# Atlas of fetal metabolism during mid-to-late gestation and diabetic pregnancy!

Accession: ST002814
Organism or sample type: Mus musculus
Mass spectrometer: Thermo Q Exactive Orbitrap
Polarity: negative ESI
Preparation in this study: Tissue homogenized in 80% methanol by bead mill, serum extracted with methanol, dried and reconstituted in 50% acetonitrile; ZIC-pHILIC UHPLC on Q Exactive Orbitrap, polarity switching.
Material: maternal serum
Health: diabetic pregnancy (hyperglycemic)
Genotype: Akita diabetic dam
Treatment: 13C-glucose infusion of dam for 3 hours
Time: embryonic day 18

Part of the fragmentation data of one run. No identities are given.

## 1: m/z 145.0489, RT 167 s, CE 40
strong (>30%): 57.033 59.012 61.039 71.048 72.991 77.100 82.944 83.049 85.028 87.007 87.043 98.927

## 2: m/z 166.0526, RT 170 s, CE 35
strong (>30%): 80.049 81.951 150.987
medium (5-30%): 68.994 81.032 81.960 82.959 84.007 92.121 96.958 124.038 125.004 125.095 153.004

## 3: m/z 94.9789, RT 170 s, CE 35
strong (>30%): 76.968 94.979

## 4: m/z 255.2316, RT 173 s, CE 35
strong (>30%): 255.232
weak (<5%): 255.087 255.132 255.289

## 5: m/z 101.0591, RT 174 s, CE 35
strong (>30%): 56.994 101.059
medium (5-30%): 60.992
weak (<5%): 57.033 73.028 93.003 99.041

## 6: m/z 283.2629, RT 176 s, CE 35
strong (>30%): 283.263
weak (<5%): 283.123 283.157 283.195 283.317 283.325

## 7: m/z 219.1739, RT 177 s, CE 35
strong (>30%): 219.174
weak (<5%): 91.021 139.038 151.015

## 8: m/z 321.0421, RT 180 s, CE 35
strong (>30%): 62.866 77.237 79.200 79.956 80.964 82.248 91.216 91.239 91.245 107.237 154.477 195.434 242.089

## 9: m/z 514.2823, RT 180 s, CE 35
strong (>30%): 514.281
medium (5-30%): 53.916 72.098 196.788 380.353 408.388

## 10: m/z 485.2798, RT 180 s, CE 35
strong (>30%): 485.280
weak (<5%): 53.918 53.921 469.247

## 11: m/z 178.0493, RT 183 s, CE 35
strong (>30%): 134.059 178.049
medium (5-30%): 148.999
weak (<5%): 59.012 60.992 72.991 78.958 99.007 132.044 135.063

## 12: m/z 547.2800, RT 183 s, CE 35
strong (>30%): 485.280
medium (5-30%): 53.921

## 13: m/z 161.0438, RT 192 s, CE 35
strong (>30%): 55.998 72.044 75.007 80.963 88.038 91.049 96.964 102.053 120.044 136.038

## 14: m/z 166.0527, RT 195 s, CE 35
strong (>30%): 79.956 166.053
weak (<5%): 68.994 79.935 80.963

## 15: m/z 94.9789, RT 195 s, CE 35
strong (>30%): 76.968 94.979

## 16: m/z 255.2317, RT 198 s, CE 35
strong (>30%): 255.231
weak (<5%): 255.089 255.125 255.202 255.277 255.322

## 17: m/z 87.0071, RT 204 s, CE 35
strong (>30%): 87.007
medium (5-30%): 59.012

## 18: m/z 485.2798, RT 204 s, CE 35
strong (>30%): 485.280
weak (<5%): 53.918 53.921 212.001

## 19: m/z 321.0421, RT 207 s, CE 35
strong (>30%): 111.018 121.027 195.946 242.091 277.241 301.975

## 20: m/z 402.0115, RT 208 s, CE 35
strong (>30%): 212.001
medium (5-30%): 79.956 80.963
weak (<5%): 132.044 135.043 172.991

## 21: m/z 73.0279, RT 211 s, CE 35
strong (>30%): 73.028
weak (<5%): 72.992

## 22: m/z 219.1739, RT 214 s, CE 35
strong (>30%): 219.174
weak (<5%): 88.039 139.038 145.049

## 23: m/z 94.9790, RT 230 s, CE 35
strong (>30%): 76.968 94.979

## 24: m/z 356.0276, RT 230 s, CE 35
strong (>30%): 166.016
weak (<5%): 79.955

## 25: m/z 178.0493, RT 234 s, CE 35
strong (>30%): 148.999
medium (5-30%): 71.012 78.957 79.956 80.964 88.038 107.048 136.006 161.044
weak (<5%): 68.994 78.065

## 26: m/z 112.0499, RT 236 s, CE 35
strong (>30%): 112.050
weak (<5%): 68.994 69.008

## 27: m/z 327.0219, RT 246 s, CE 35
strong (>30%): 82.952

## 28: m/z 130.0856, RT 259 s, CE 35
strong (>30%): 130.086
weak (<5%): 58.028 84.080 88.039

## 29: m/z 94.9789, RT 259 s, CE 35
strong (>30%): 76.968 94.979

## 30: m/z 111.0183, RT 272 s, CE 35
strong (>30%): 111.018
medium (5-30%): 83.012
weak (<5%): 53.045

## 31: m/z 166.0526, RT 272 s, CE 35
strong (>30%): 81.952
medium (5-30%): 62.885 68.994 71.012 72.964 79.955 81.959 94.979 96.958 97.027 153.005

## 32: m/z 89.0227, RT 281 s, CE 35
strong (>30%): 89.023
weak (<5%): 66.056 71.012 87.007

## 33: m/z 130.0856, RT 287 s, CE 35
strong (>30%): 130.086
weak (<5%): 130.041 130.052 130.065 130.124

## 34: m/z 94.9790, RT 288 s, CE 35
strong (>30%): 76.968 94.979

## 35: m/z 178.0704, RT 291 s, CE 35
strong (>30%): 60.992
medium (5-30%): 61.987 116.070
weak (<5%): 59.984

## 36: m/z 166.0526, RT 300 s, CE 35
strong (>30%): 79.956 166.053
medium (5-30%): 68.994
weak (<5%): 80.964 122.031

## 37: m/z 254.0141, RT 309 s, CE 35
strong (>30%): 61.987
weak (<5%): 166.053

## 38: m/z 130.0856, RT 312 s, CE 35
strong (>30%): 130.086
weak (<5%): 68.021 86.059 87.043 112.039 125.056

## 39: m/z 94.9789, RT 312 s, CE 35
strong (>30%): 76.968 94.979

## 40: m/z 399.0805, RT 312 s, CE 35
strong (>30%): 199.036
medium (5-30%): 62.963
weak (<5%): 80.973

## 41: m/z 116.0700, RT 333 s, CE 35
strong (>30%): 116.070
weak (<5%): 74.023 105.880

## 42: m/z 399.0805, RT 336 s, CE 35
strong (>30%): 199.036
medium (5-30%): 62.963
weak (<5%): 80.973

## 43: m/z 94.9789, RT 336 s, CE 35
strong (>30%): 76.968 94.979

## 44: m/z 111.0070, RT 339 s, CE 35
strong (>30%): 68.994
medium (5-30%): 65.056 69.033 85.028 93.016 99.063

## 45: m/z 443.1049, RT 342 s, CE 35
strong (>30%): 199.036
medium (5-30%): 62.963
weak (<5%): 80.973

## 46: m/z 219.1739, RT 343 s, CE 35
strong (>30%): 219.174
weak (<5%): 219.095 219.139 219.219 219.265

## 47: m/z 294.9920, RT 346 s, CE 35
strong (>30%): 111.007 120.975 138.986 155.014 188.985 232.992
medium (5-30%): 83.012 129.018 144.995 166.053
weak (<5%): 123.030 245.737 278.067

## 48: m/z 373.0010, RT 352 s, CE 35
strong (>30%): 199.036
medium (5-30%): 62.963 129.018 198.952
weak (<5%): 80.973 216.964

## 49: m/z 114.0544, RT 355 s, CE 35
strong (>30%): 114.054
weak (<5%): 66.033 71.012 86.023

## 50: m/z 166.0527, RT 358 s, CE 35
strong (>30%): 79.956 166.053
medium (5-30%): 68.994
weak (<5%): 80.964 122.031

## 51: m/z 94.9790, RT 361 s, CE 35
strong (>30%): 76.968 94.979

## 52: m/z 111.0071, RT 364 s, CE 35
strong (>30%): 66.033 68.994
medium (5-30%): 50.980 69.033 74.036 85.028 86.023 91.004 91.967 100.916

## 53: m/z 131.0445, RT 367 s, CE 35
strong (>30%): 73.028 74.023 80.964 87.111 88.039 89.042 90.043 115.021 115.919

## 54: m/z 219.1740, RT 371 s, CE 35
strong (>30%): 219.174
weak (<5%): 58.028 60.992 99.043 158.116 172.060 202.071

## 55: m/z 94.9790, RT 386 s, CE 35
strong (>30%): 76.968 94.979

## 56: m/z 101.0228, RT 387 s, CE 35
strong (>30%): 56.994 60.992
weak (<5%): 57.033 71.012 73.028 99.041 101.023

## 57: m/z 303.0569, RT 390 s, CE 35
strong (>30%): 167.019
medium (5-30%): 124.014

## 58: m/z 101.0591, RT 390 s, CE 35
strong (>30%): 56.994 60.992 101.059
weak (<5%): 57.033 59.012 71.012 73.028 99.041

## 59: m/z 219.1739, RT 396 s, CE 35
strong (>30%): 219.174
medium (5-30%): 80.915
weak (<5%): 60.992 78.917

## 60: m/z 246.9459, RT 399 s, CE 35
strong (>30%): 167.019
medium (5-30%): 78.917 124.013

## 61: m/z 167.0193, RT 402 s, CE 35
strong (>30%): 124.013 167.019
medium (5-30%): 96.019
weak (<5%): 69.008 97.002

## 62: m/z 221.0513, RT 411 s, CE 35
strong (>30%): 61.019 75.911 92.033 129.992

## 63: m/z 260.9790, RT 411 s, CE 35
strong (>30%): 80.915
medium (5-30%): 78.917

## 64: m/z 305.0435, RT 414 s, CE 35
strong (>30%): 94.923 118.049 143.044 144.046
medium (5-30%): 74.023 85.009 113.023 128.034 145.030 157.030 186.055 200.072 216.068 246.078

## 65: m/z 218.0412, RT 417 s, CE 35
strong (>30%): 50.425 50.973 54.695 61.011 64.326 70.726 80.915 85.607 91.554 119.485

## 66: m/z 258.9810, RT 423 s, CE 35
strong (>30%): 78.917

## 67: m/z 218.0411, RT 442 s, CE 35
strong (>30%): 84.607 86.585 133.499 178.486 188.622

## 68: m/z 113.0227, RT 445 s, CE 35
strong (>30%): 85.028
medium (5-30%): 57.033 84.020 86.031 95.012 113.023
weak (<5%): 55.017 67.017 71.012 72.991 83.012

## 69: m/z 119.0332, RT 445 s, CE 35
strong (>30%): 59.012 71.012
medium (5-30%): 58.004 72.992
weak (<5%): 60.016 72.016 83.012 89.023 101.023

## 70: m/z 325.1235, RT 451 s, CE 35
strong (>30%): 145.060
medium (5-30%): 127.050 128.034
weak (<5%): 109.039 125.034

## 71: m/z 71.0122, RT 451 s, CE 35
strong (>30%): 71.012
weak (<5%): 60.133 66.557

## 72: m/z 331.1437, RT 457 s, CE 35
strong (>30%): 145.060
medium (5-30%): 127.050 128.034
weak (<5%): 109.039 125.034

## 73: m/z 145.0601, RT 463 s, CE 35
strong (>30%): 127.050 128.034 145.060
medium (5-30%): 72.008 74.023 82.028 84.044 101.070 109.039 125.034 128.054
weak (<5%): 86.023 107.024 129.037

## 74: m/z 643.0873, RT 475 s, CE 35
strong (>30%): 269.062 313.051
medium (5-30%): 241.066 267.046 285.039 295.041 329.029 369.009 495.086 509.103
weak (<5%): 291.082 311.018 523.082 643.086

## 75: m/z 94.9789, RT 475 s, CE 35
strong (>30%): 76.968 94.979

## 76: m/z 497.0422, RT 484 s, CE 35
strong (>30%): 157.097
medium (5-30%): 86.023 143.081 365.073
weak (<5%): 74.023 114.054 129.065 155.081 158.100 201.086 337.990 407.047 409.063

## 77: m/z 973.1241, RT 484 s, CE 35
strong (>30%): 681.034
medium (5-30%): 291.083 637.045
weak (<5%): 159.112 273.070 313.052 593.057 595.034 619.037 623.026 635.030

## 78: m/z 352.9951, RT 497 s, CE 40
strong (>30%): 263.000
medium (5-30%): 74.023 86.023 88.039 149.952 151.968 155.081 157.097 211.953 221.026 236.985 265.013
weak (<5%): 248.984 294.990

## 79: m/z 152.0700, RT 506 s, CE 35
strong (>30%): 59.032 68.996 74.005 88.038 90.017 122.036
medium (5-30%): 60.961 66.996

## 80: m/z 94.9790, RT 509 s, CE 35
strong (>30%): 76.968 94.979

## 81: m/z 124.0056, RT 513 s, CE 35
strong (>30%): 79.956 124.006
medium (5-30%): 56.071 71.037 88.014 94.028 111.070 118.091

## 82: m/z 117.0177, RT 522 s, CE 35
strong (>30%): 73.028
medium (5-30%): 99.007 117.018
weak (<5%): 74.031

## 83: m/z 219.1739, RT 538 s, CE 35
strong (>30%): 219.174
weak (<5%): 219.098 219.140 219.218 219.262

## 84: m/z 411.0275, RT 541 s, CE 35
strong (>30%): 267.046 313.051
medium (5-30%): 241.067 269.061 285.057 295.041
weak (<5%): 215.051 227.051 251.051 255.046

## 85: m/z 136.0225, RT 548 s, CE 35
strong (>30%): 118.012 136.022
medium (5-30%): 73.019 74.022 74.998
weak (<5%): 73.995 78.957 91.029 92.033 119.015

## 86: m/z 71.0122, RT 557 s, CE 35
strong (>30%): 71.012
weak (<5%): 52.565 52.860 55.149 55.190 55.684 57.827 58.281 63.689 64.445 67.161 67.785 68.675 68.876

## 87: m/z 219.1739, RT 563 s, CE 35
strong (>30%): 219.174
weak (<5%): 219.084 219.138 219.220 219.253

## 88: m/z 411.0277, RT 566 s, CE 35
strong (>30%): 267.046 295.041 313.051
medium (5-30%): 241.067 269.062 285.057
weak (<5%): 215.051 227.051 251.051

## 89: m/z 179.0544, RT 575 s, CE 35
strong (>30%): 71.012 87.007 90.922 108.932 161.043 179.053

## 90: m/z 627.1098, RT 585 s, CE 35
strong (>30%): 313.052
medium (5-30%): 88.039 157.096 159.112 201.086 247.093 265.029 267.046 273.072 291.082 295.041 309.020 335.034
weak (<5%): 285.056

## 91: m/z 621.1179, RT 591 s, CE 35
strong (>30%): 301.034 311.018 329.029
medium (5-30%): 214.002 267.029 283.023 285.039
weak (<5%): 185.970 255.029
